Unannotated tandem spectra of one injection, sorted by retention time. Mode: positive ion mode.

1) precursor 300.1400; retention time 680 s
114.058[3.3%] 133.122[3.4%] 168.039[8.5%] 207.175[4.6%] 212.193[8.2%] 223.244[10.1%] 239.146[5.3%] 240.185[19.8%] 241.091[20.0%] 243.055[8.8%] 255.257[6.8%] 257.299[5.0%] 258.219[7.7%] 265.255[6.2%] 269.826[4.1%] 282.167[63.3%] 283.177[100.0%] 290.933[4.6%]

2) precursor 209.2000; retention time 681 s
139.134[13.5%] 149.048[74.8%] 151.061[7.2%] 153.198[7.9%] 165.126[3.2%] 167.066[43.6%] 182.192[30.4%] 191.092[100.0%]

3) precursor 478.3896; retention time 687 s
371.337[9.9%] 391.316[21.1%] 393.104[31.8%] 393.918[12.1%] 395.862[9.7%] 404.393[10.4%] 405.288[26.0%] 415.189[19.6%] 417.916[31.8%] 419.141[51.2%] 420.144[14.8%] 421.151[17.7%] 435.059[17.9%] 436.742[10.8%] 442.150[23.2%] 443.108[30.7%] 460.172[65.6%] 461.165[100.0%]

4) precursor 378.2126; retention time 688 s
97.065[63.8%] 104.914[50.7%] 107.139[59.6%] 113.061[61.0%] 115.076[63.7%] 128.953[69.7%] 140.992[58.0%] 141.092[82.6%] 153.167[58.4%] 192.117[55.7%] 208.804[56.2%] 250.994[51.8%] 262.045[100.0%] 262.884[54.6%] 360.114[85.9%]

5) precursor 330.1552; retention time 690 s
145.133[5.9%] 169.035[7.2%] 186.009[16.1%] 207.122[23.2%] 218.275[5.2%] 244.758[7.8%] 253.179[9.3%] 258.243[8.9%] 266.328[5.2%] 267.119[9.2%] 269.339[17.2%] 270.234[37.3%] 271.236[7.1%] 272.117[17.1%] 288.237[5.8%] 295.123[19.1%] 312.314[40.3%] 313.182[100.0%]

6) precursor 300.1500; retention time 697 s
168.153[5.0%] 211.150[3.1%] 212.266[4.5%] 225.237[3.2%] 240.105[8.3%] 242.190[6.0%] 243.293[5.0%] 244.994[4.6%] 254.237[5.6%] 258.114[5.4%] 259.083[6.2%] 264.050[3.8%] 265.129[15.1%] 270.953[7.1%] 282.177[32.3%] 283.133[100.0%] 284.163[8.3%]

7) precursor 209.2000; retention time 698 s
100.092[7.9%] 113.066[3.1%] 139.082[17.2%] 148.996[56.3%] 151.111[8.7%] 153.170[3.9%] 163.196[6.5%] 167.041[42.4%] 181.086[5.9%] 182.231[20.9%] 191.057[100.0%]

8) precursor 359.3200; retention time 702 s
132.988[88.4%] 197.079[100.0%] 200.786[71.5%] 211.094[88.3%] 224.776[69.3%] 267.335[79.5%] 267.700[74.9%] 280.798[67.2%] 285.129[78.2%] 342.182[80.2%] 347.244[68.9%] 352.782[80.4%]

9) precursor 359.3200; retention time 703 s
298.987[6.5%] 301.206[4.2%] 341.317[100.0%] 342.262[7.9%]

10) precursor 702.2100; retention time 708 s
223.064[25.5%] 267.001[7.6%] 281.051[22.5%] 285.008[7.1%] 288.930[4.1%] 297.083[4.8%] 299.063[9.5%] 341.018[33.1%] 355.070[100.0%] 359.029[14.9%] 371.101[14.0%] 396.733[4.2%] 400.885[5.1%] 429.088[27.0%] 434.063[4.2%] 441.458[4.3%] 647.185[4.3%] 670.260[4.0%]

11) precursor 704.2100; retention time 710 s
223.040[12.6%] 225.041[7.7%] 297.043[9.2%] 355.065[7.4%] 357.026[8.5%] 371.083[18.4%] 372.092[11.9%] 373.075[24.3%] 429.072[13.2%] 430.101[9.4%] 431.088[23.6%] 445.065[26.4%] 446.130[21.7%] 447.115[58.9%] 653.203[7.7%] 667.799[11.3%] 669.112[100.0%] 686.985[5.9%]

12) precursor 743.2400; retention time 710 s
311.206[26.1%] 385.217[23.7%] 613.486[26.1%] 639.336[31.0%] 644.867[33.8%] 655.388[27.4%] 657.654[40.1%] 658.326[47.0%] 683.343[27.3%] 685.294[97.6%] 698.874[62.1%] 706.691[44.4%] 707.387[31.8%] 711.849[26.4%] 724.423[44.3%] 725.507[100.0%] 726.597[36.2%] 733.927[25.6%]

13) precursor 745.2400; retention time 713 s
169.111[13.8%] 172.085[13.1%] 449.271[15.7%] 645.538[11.9%] 660.528[26.3%] 661.186[33.7%] 683.181[16.7%] 685.357[29.0%] 686.331[11.7%] 687.043[17.9%] 700.517[15.0%] 707.542[24.8%] 713.467[12.6%] 716.020[16.8%] 725.462[15.9%] 726.401[24.0%] 727.790[39.5%] 728.562[100.0%]

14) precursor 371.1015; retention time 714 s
149.045[5.7%] 267.000[64.5%] 281.052[10.5%] 285.010[100.0%] 299.062[4.9%] 339.039[4.3%] 355.071[84.6%]

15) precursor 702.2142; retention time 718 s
114.904[5.2%] 128.126[5.3%] 149.045[8.6%] 223.064[25.3%] 225.042[11.6%] 240.177[4.9%] 266.999[12.4%] 281.052[34.2%] 285.010[20.7%] 299.062[17.8%] 338.855[5.4%] 341.020[40.7%] 355.071[100.0%] 359.029[26.1%] 371.098[5.2%] 429.089[12.5%] 672.602[5.8%] 690.179[5.0%]

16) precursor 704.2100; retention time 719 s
223.077[19.0%] 225.011[12.1%] 297.066[15.1%] 299.096[8.0%] 315.083[6.7%] 355.167[8.0%] 357.029[11.2%] 371.066[16.2%] 372.187[16.3%] 373.156[19.6%] 428.944[11.0%] 430.089[14.5%] 431.054[22.7%] 445.048[36.5%] 446.046[11.9%] 447.143[60.7%] 668.471[20.5%] 669.161[100.0%]

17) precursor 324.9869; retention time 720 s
111.057[8.6%] 165.089[10.5%] 209.069[11.0%] 211.212[9.5%] 225.120[8.5%] 237.174[12.2%] 251.302[6.3%] 264.125[6.2%] 265.145[30.4%] 267.054[42.0%] 268.947[5.4%] 279.170[16.8%] 283.258[10.7%] 289.266[13.2%] 302.070[6.0%] 306.196[23.5%] 307.178[100.0%] 307.998[6.1%]

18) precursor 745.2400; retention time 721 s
447.194[27.7%] 516.836[37.7%] 601.274[20.3%] 607.247[21.7%] 627.373[23.9%] 660.530[35.2%] 661.241[20.7%] 683.161[24.3%] 684.370[24.4%] 685.345[54.9%] 686.137[52.1%] 687.164[37.9%] 709.839[22.8%] 714.597[21.0%] 716.688[21.1%] 726.479[27.4%] 727.361[100.0%] 728.561[30.2%]

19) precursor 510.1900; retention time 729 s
237.080[100.0%] 238.080[33.1%] 239.076[75.0%] 313.098[3.5%]

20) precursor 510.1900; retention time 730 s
237.066[12.8%] 238.104[5.3%] 239.129[12.5%] 460.113[6.2%] 461.127[100.0%]

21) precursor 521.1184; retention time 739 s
207.063[7.2%] 223.045[62.9%] 225.061[5.5%] 237.208[4.8%] 281.028[100.0%] 283.090[4.3%] 297.064[54.1%] 299.008[58.8%] 433.308[4.1%] 435.993[6.3%] 461.283[12.2%] 463.200[13.8%] 477.178[4.9%] 485.300[8.6%] 489.176[5.0%] 501.980[4.4%] 503.177[89.6%] 504.234[16.3%]

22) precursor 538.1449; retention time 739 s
92.010[53.3%] 93.990[73.2%] 128.955[77.0%] 149.044[78.4%] 154.907[50.8%] 160.842[59.0%] 162.153[63.3%] 193.103[58.7%] 212.888[53.6%] 261.037[54.3%] 282.283[100.0%] 283.262[78.6%] 311.954[76.8%] 444.003[60.2%]

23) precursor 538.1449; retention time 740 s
281.234[3.7%] 351.276[4.5%] 420.208[5.0%] 438.280[3.3%] 453.111[13.7%] 454.189[3.9%] 464.289[3.9%] 478.065[17.6%] 478.958[3.5%] 480.048[12.7%] 481.062[5.2%] 492.372[4.8%] 502.059[6.4%] 503.127[4.1%] 505.222[9.5%] 519.723[13.0%] 521.067[100.0%] 528.929[5.6%]

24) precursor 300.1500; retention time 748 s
97.095[3.6%] 123.123[5.3%] 167.919[4.0%] 175.016[3.1%] 223.192[6.8%] 240.186[21.8%] 241.111[7.8%] 242.150[6.0%] 254.287[6.4%] 256.253[6.3%] 258.147[4.3%] 259.074[6.8%] 264.049[3.7%] 270.054[3.2%] 281.268[4.2%] 282.285[36.3%] 283.123[100.0%]

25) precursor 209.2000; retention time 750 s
100.091[11.3%] 135.133[10.6%] 139.173[27.0%] 148.161[4.2%] 149.089[82.7%] 151.077[7.4%] 152.119[7.4%] 153.155[9.8%] 163.152[5.2%] 167.009[56.2%] 173.222[4.8%] 177.199[4.5%] 191.057[100.0%]

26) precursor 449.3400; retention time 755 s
99.090[8.7%] 141.122[23.6%] 281.719[9.4%] 291.150[18.5%] 309.303[11.3%] 349.327[12.8%] 351.137[13.0%] 361.085[8.2%] 364.119[8.5%] 387.060[9.8%] 389.331[27.4%] 390.154[9.6%] 391.094[29.9%] 405.113[16.9%] 406.237[9.4%] 413.151[10.2%] 431.290[100.0%] 432.239[16.1%]

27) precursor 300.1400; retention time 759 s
166.211[4.5%] 180.986[5.8%] 208.260[8.0%] 229.107[5.0%] 237.065[4.8%] 238.195[4.1%] 240.225[6.1%] 240.968[5.5%] 242.243[3.4%] 243.262[4.6%] 244.310[3.3%] 245.145[4.9%] 254.238[11.0%] 257.058[4.9%] 258.158[9.5%] 259.016[10.3%] 282.217[36.7%] 283.158[100.0%]

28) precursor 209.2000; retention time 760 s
113.124[3.3%] 139.153[13.7%] 148.985[62.7%] 151.172[10.3%] 153.184[4.4%] 163.190[4.0%] 167.031[43.2%] 173.062[3.9%] 191.075[100.0%]

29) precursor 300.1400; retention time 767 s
172.027[0.9%] 176.106[1.1%] 197.023[1.3%] 211.204[1.6%] 212.096[1.2%] 215.042[2.0%] 223.117[1.3%] 240.063[2.7%] 242.008[2.4%] 254.090[1.9%] 255.888[0.9%] 256.897[0.9%] 259.099[1.6%] 264.177[1.1%] 265.253[2.1%] 282.023[11.1%] 283.098[17.8%] 300.142[100.0%]

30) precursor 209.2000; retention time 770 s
113.103[4.1%] 121.051[3.1%] 139.162[17.2%] 149.013[71.5%] 151.023[6.7%] 153.140[6.8%] 166.193[4.4%] 167.129[43.1%] 181.154[9.6%] 182.167[26.1%] 191.027[100.0%]

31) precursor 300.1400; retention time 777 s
168.102[5.9%] 199.105[5.2%] 201.108[5.6%] 215.040[5.4%] 225.068[4.9%] 237.276[5.2%] 239.091[8.1%] 240.156[10.6%] 241.062[13.4%] 242.088[15.8%] 245.076[5.4%] 246.285[5.5%] 254.106[6.3%] 259.042[6.8%] 264.166[5.2%] 271.212[5.8%] 282.146[51.4%] 283.129[100.0%]

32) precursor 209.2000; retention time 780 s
135.141[4.1%] 139.137[18.1%] 148.996[57.3%] 151.102[5.7%] 153.135[5.0%] 163.199[7.7%] 167.004[32.3%] 173.054[5.5%] 182.196[22.0%] 191.054[100.0%] 193.188[3.6%]

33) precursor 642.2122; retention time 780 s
116.871[3.3%] 126.044[4.1%] 223.064[12.2%] 225.045[8.5%] 237.080[47.9%] 254.070[3.6%] 256.080[3.9%] 267.001[11.5%] 281.052[21.0%] 285.012[16.5%] 299.063[12.2%] 332.251[3.6%] 341.017[18.2%] 355.071[100.0%] 359.033[7.3%] 371.099[5.0%] 429.086[4.6%] 521.286[3.4%]

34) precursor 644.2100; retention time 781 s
223.016[6.9%] 224.076[3.5%] 225.026[5.6%] 355.061[6.9%] 356.097[3.1%] 357.057[15.8%] 371.168[12.8%] 372.135[9.6%] 373.103[24.1%] 445.168[6.3%] 446.159[4.1%] 447.203[17.9%] 579.180[3.9%] 593.443[4.1%] 594.353[12.3%] 595.135[100.0%] 609.086[19.7%]

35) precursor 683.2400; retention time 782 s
267.204[18.6%] 349.271[17.1%] 381.195[24.8%] 439.375[32.6%] 495.347[17.8%] 551.350[19.0%] 553.148[19.0%] 595.043[59.6%] 595.926[17.6%] 598.453[32.3%] 601.132[20.4%] 623.389[100.0%] 624.268[25.2%] 625.275[43.2%] 639.166[22.5%] 647.286[48.4%] 664.844[47.5%] 665.586[53.1%]

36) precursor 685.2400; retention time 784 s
325.121[35.9%] 341.999[27.4%] 397.373[31.0%] 430.092[71.7%] 467.333[38.1%] 468.466[35.9%] 525.475[65.0%] 553.132[44.2%] 555.593[25.8%] 571.213[29.5%] 600.056[45.1%] 601.085[38.6%] 603.151[34.8%] 625.243[63.7%] 627.071[52.5%] 667.055[49.2%] 667.767[100.0%] 668.573[87.6%]

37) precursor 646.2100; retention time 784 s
223.016[10.6%] 225.179[6.1%] 357.094[7.8%] 359.167[3.9%] 371.272[4.0%] 372.074[4.0%] 373.051[18.2%] 374.125[9.2%] 375.110[14.7%] 447.228[6.2%] 448.171[4.3%] 449.175[10.0%] 580.998[8.2%] 595.380[10.5%] 596.518[23.1%] 597.129[100.0%] 611.169[18.3%] 629.485[8.2%]

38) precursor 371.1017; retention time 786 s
149.045[4.4%] 267.000[63.9%] 268.979[4.3%] 281.052[8.9%] 285.010[100.0%] 299.063[6.0%] 339.039[4.0%] 355.071[82.2%]

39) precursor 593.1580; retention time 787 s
355.023[100.0%] 371.064[13.4%] 508.130[4.6%] 532.503[3.0%] 533.229[8.0%] 534.249[3.9%] 535.206[7.8%] 557.288[3.5%] 574.581[5.6%] 575.446[17.6%] 576.486[5.5%] 577.119[11.6%] 585.029[16.8%]

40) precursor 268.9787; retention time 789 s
123.154[14.5%] 155.060[5.5%] 165.132[4.5%] 169.141[6.6%] 180.978[13.9%] 187.108[4.8%] 191.238[7.5%] 195.135[9.7%] 205.243[5.2%] 209.205[20.1%] 210.113[7.4%] 211.127[14.1%] 215.142[4.1%] 223.113[8.5%] 225.149[9.4%] 233.290[17.1%] 251.158[100.0%] 252.182[7.1%]

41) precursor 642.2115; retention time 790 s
158.050[6.7%] 166.019[7.3%] 212.148[6.0%] 219.077[6.0%] 223.065[11.5%] 237.080[49.3%] 245.217[7.7%] 267.000[12.3%] 281.051[13.2%] 285.010[14.1%] 299.060[10.0%] 341.020[19.3%] 355.070[100.0%] 355.279[6.2%] 359.030[10.5%] 412.894[6.4%] 432.841[7.7%] 514.362[6.6%]

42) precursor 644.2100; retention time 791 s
223.153[6.7%] 224.168[3.4%] 225.029[5.1%] 355.107[4.7%] 356.211[6.7%] 357.178[17.0%] 371.161[14.9%] 372.120[7.3%] 373.090[26.2%] 445.110[4.0%] 446.489[3.2%] 447.202[13.9%] 595.066[100.0%] 609.040[13.2%] 627.431[6.1%] 635.788[3.0%]

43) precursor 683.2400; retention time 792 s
367.286[36.0%] 439.324[73.5%] 553.405[79.4%] 595.416[51.8%] 597.513[31.6%] 598.147[97.5%] 601.362[42.3%] 607.174[34.1%] 609.205[60.2%] 621.129[35.9%] 623.430[82.6%] 624.234[52.6%] 625.362[99.1%] 639.169[100.0%] 664.423[45.5%] 665.154[61.8%] 666.539[54.5%] 674.190[38.2%]

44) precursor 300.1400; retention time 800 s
137.096[8.9%] 212.209[8.6%] 225.943[11.8%] 229.234[5.1%] 239.095[6.0%] 240.257[21.1%] 241.240[20.6%] 242.045[7.7%] 249.110[5.6%] 254.283[9.4%] 255.275[5.1%] 256.157[7.0%] 259.049[11.0%] 264.300[12.5%] 265.123[7.5%] 266.801[7.8%] 282.230[46.2%] 283.137[100.0%]

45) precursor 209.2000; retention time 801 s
113.122[3.1%] 135.168[3.2%] 137.160[3.2%] 139.161[21.9%] 149.004[81.8%] 153.087[6.7%] 163.211[6.4%] 166.084[4.2%] 167.057[55.5%] 191.187[100.0%]

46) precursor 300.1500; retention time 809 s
111.095[3.2%] 182.188[5.3%] 239.072[5.7%] 240.141[5.5%] 241.209[13.1%] 242.155[9.1%] 254.270[4.4%] 254.990[4.0%] 258.106[4.4%] 259.192[3.1%] 265.273[7.4%] 271.274[4.1%] 282.193[43.7%] 283.169[100.0%]

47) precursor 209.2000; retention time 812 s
113.117[4.0%] 121.065[5.3%] 135.078[3.0%] 139.115[23.7%] 148.976[75.3%] 151.162[11.2%] 167.038[44.4%] 191.097[100.0%]

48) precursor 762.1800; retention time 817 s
147.066[17.0%] 149.045[43.9%] 221.085[31.7%] 225.044[6.3%] 239.097[6.9%] 281.051[8.4%] 285.010[3.8%] 299.062[5.9%] 341.017[3.7%] 355.071[10.1%] 400.985[26.8%] 415.040[8.5%] 418.994[5.0%] 460.952[34.4%] 475.011[3.6%] 534.971[100.0%] 549.025[6.5%] 623.042[7.7%]

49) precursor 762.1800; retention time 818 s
711.162[23.2%] 726.529[17.2%] 727.227[100.0%]

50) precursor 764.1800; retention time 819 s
149.045[62.2%] 166.136[27.6%] 347.789[27.5%] 400.084[28.9%] 436.198[32.4%] 476.005[32.5%] 489.709[40.9%] 536.971[100.0%] 537.763[30.6%] 539.565[30.1%] 580.835[30.6%] 581.857[25.3%] 733.768[30.4%]

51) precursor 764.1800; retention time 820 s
713.092[22.6%] 728.328[14.2%] 729.192[100.0%] 746.479[3.3%]

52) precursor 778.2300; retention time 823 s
281.045[5.5%] 297.193[4.6%] 299.142[4.1%] 355.124[6.8%] 371.199[7.4%] 372.182[4.2%] 373.147[6.8%] 429.133[4.1%] 431.161[6.8%] 445.169[7.6%] 446.279[6.9%] 447.140[11.0%] 503.234[10.4%] 504.160[5.1%] 505.098[18.2%] 521.169[5.3%] 741.661[6.1%] 743.116[100.0%]

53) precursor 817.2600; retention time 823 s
206.993[11.5%] 452.867[11.5%] 472.328[14.2%] 541.397[11.5%] 575.468[12.4%] 645.219[11.0%] 670.983[10.7%] 704.809[11.8%] 732.258[17.3%] 735.311[12.1%] 756.581[17.4%] 757.203[11.6%] 759.089[19.0%] 773.163[18.3%] 781.461[20.1%] 798.722[15.5%] 799.631[100.0%] 800.677[24.9%]

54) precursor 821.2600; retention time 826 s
292.968[27.3%] 377.056[69.3%] 379.224[27.5%] 473.186[36.0%] 474.704[29.0%] 529.066[29.1%] 690.728[36.8%] 731.157[23.7%] 735.845[35.7%] 739.462[41.6%] 745.232[35.9%] 761.389[56.4%] 763.079[45.8%] 777.235[32.1%] 779.473[32.6%] 802.860[26.5%] 803.669[100.0%] 804.716[74.8%]

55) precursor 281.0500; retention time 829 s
137.060[6.5%] 149.017[7.1%] 166.177[5.5%] 169.198[6.8%] 205.101[12.9%] 206.127[25.7%] 207.097[65.3%] 219.100[5.5%] 221.239[16.4%] 223.106[17.5%] 225.145[6.9%] 235.210[23.7%] 245.159[6.3%] 253.001[12.9%] 262.200[12.9%] 263.130[100.0%] 264.157[6.7%] 265.144[8.2%]

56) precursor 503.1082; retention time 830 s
147.066[31.0%] 149.045[81.8%] 167.056[7.2%] 221.085[22.1%] 239.095[5.0%] 281.052[100.0%] 299.062[52.8%] 326.966[27.9%] 341.019[21.1%] 344.977[30.2%] 359.030[11.7%] 415.037[47.6%]

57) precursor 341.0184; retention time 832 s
137.092[7.0%] 164.941[6.7%] 193.153[9.4%] 209.168[16.6%] 241.237[8.0%] 253.267[7.1%] 265.219[8.4%] 267.114[18.7%] 280.965[32.5%] 282.985[14.6%] 285.160[10.3%] 295.198[10.3%] 299.252[10.4%] 305.169[30.9%] 322.212[12.9%] 323.175[100.0%] 324.941[68.3%] 326.031[43.3%]

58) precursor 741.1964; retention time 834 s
495.536[45.0%] 503.123[46.9%] 523.457[22.8%] 524.988[19.5%] 625.398[23.0%] 641.867[24.4%] 653.192[27.6%] 656.177[50.1%] 657.062[47.4%] 679.118[20.7%] 680.683[34.5%] 681.354[47.5%] 683.247[56.9%] 705.186[24.1%] 722.301[19.8%] 723.431[100.0%] 724.685[28.9%] 725.312[37.6%]

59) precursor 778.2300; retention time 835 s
283.048[4.6%] 297.151[6.0%] 298.177[3.6%] 355.162[6.1%] 357.150[6.5%] 371.006[8.1%] 372.105[6.9%] 373.206[15.9%] 429.073[7.5%] 431.185[7.7%] 445.043[3.7%] 447.123[7.8%] 503.083[6.4%] 504.112[11.1%] 505.106[22.2%] 727.247[7.4%] 741.586[4.8%] 743.085[100.0%]

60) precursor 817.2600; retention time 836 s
371.923[12.9%] 459.398[18.4%] 464.487[12.5%] 482.525[12.7%] 487.306[17.4%] 530.961[16.2%] 577.416[16.8%] 595.356[14.7%] 635.385[12.5%] 729.521[17.5%] 732.218[34.5%] 741.235[12.1%] 757.332[16.1%] 757.969[13.8%] 759.401[40.9%] 781.194[19.4%] 799.543[100.0%] 800.592[19.5%]

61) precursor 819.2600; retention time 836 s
298.170[45.9%] 485.435[53.2%] 562.150[37.2%] 564.274[35.2%] 612.535[63.5%] 631.776[45.2%] 659.371[34.1%] 673.509[46.8%] 723.951[49.2%] 733.970[66.5%] 735.197[59.4%] 737.267[57.7%] 747.111[42.4%] 759.548[91.9%] 761.643[37.3%] 775.291[74.0%] 792.781[34.9%] 801.644[100.0%]

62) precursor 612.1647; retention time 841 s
147.066[36.6%] 149.045[100.0%] 167.056[8.0%] 221.085[13.5%] 223.065[6.3%] 281.052[17.3%] 299.062[12.9%] 341.020[13.5%] 355.071[15.6%] 359.031[6.8%] 400.985[46.0%] 418.994[11.4%] 458.974[10.0%] 475.005[27.0%]

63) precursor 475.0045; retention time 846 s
229.127[15.9%] 285.179[20.2%] 289.270[18.5%] 345.291[16.5%] 357.236[16.6%] 387.341[25.7%] 390.099[23.4%] 415.110[55.3%] 417.485[17.0%] 418.238[27.5%] 419.398[24.6%] 430.944[22.2%] 439.326[39.2%] 456.166[19.8%] 457.217[100.0%] 458.276[48.4%] 459.096[92.2%] 459.951[30.0%]

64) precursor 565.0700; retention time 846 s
281.117[3.3%] 341.017[9.9%] 341.990[5.2%] 343.077[17.2%] 358.928[3.5%] 359.999[3.7%] 400.998[4.4%] 401.976[4.4%] 403.020[22.5%] 475.015[13.1%] 476.027[12.9%] 476.969[100.0%] 478.035[3.9%] 505.122[6.8%] 507.212[5.3%] 546.485[8.0%] 547.280[22.8%] 548.400[7.0%]

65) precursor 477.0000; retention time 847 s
133.087[5.0%] 164.921[4.3%] 194.161[1.9%] 232.788[2.2%] 259.784[2.3%] 262.749[2.1%] 357.145[4.2%] 460.970[8.0%] 477.002[100.0%]

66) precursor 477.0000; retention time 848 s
271.149[4.7%] 335.099[4.2%] 357.056[5.7%] 391.971[5.7%] 393.235[4.4%] 401.137[4.2%] 403.306[6.3%] 417.013[16.8%] 418.663[9.9%] 419.341[14.8%] 431.358[6.2%] 433.184[9.9%] 435.271[6.9%] 441.221[6.7%] 459.339[100.0%] 460.259[31.8%] 461.171[9.5%] 468.748[4.1%]

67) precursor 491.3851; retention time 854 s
121.927[14.5%] 128.954[37.3%] 137.041[14.7%] 157.868[16.1%] 164.921[65.4%] 222.076[16.5%] 269.130[21.6%] 318.171[16.5%] 357.146[55.0%] 371.163[100.0%] 372.162[24.2%] 424.954[15.5%] 435.127[17.8%] 441.024[20.2%]

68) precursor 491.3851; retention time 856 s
270.260[22.7%] 357.145[12.8%] 371.179[15.1%] 403.173[27.1%] 406.020[14.1%] 407.033[22.7%] 429.166[11.2%] 431.122[38.2%] 432.187[11.9%] 433.275[50.1%] 434.994[12.4%] 447.148[18.0%] 455.291[20.3%] 473.279[76.2%] 474.335[30.1%] 475.106[12.0%] 482.941[37.1%] 491.383[100.0%]

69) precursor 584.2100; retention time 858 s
237.042[17.2%] 238.055[6.9%] 239.020[11.3%] 373.062[4.8%] 534.320[13.7%] 535.120[100.0%]

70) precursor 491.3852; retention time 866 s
93.062[16.5%] 116.116[16.5%] 149.179[15.3%] 164.921[57.4%] 209.778[16.0%] 236.204[13.5%] 242.884[16.2%] 273.093[15.0%] 305.059[18.2%] 308.174[16.0%] 337.046[16.6%] 357.148[31.9%] 371.163[100.0%] 417.984[18.9%] 449.365[20.1%]

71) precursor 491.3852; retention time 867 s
270.288[16.5%] 371.111[23.7%] 403.114[24.9%] 406.048[14.1%] 407.073[12.9%] 415.079[9.5%] 417.148[10.2%] 431.286[47.9%] 432.016[15.8%] 433.053[35.4%] 434.228[10.2%] 435.256[9.7%] 446.796[18.1%] 455.198[23.3%] 456.285[14.8%] 473.359[100.0%] 474.247[44.9%] 483.023[33.8%]

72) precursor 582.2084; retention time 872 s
237.020[36.1%] 311.008[6.2%] 371.074[6.8%] 497.024[3.1%] 523.087[3.1%] 524.126[3.7%] 525.109[4.3%] 533.073[100.0%] 563.608[4.0%] 564.433[6.1%] 565.428[10.2%]

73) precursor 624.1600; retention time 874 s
280.994[7.5%] 282.979[3.5%] 293.006[9.1%] 297.060[29.9%] 311.058[10.0%] 367.000[15.2%] 371.096[20.2%] 385.113[4.8%] 539.122[4.0%] 563.153[4.3%] 579.051[12.8%] 605.380[5.7%] 606.559[32.0%] 607.171[100.0%]

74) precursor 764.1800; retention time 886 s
657.178[8.3%] 679.192[3.5%] 729.227[15.4%] 745.891[10.3%] 747.068[100.0%]

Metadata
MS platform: LTQ Velos ETD
Run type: blank
Method: LC-MS/MS lipidomics, positive mode
Dataset: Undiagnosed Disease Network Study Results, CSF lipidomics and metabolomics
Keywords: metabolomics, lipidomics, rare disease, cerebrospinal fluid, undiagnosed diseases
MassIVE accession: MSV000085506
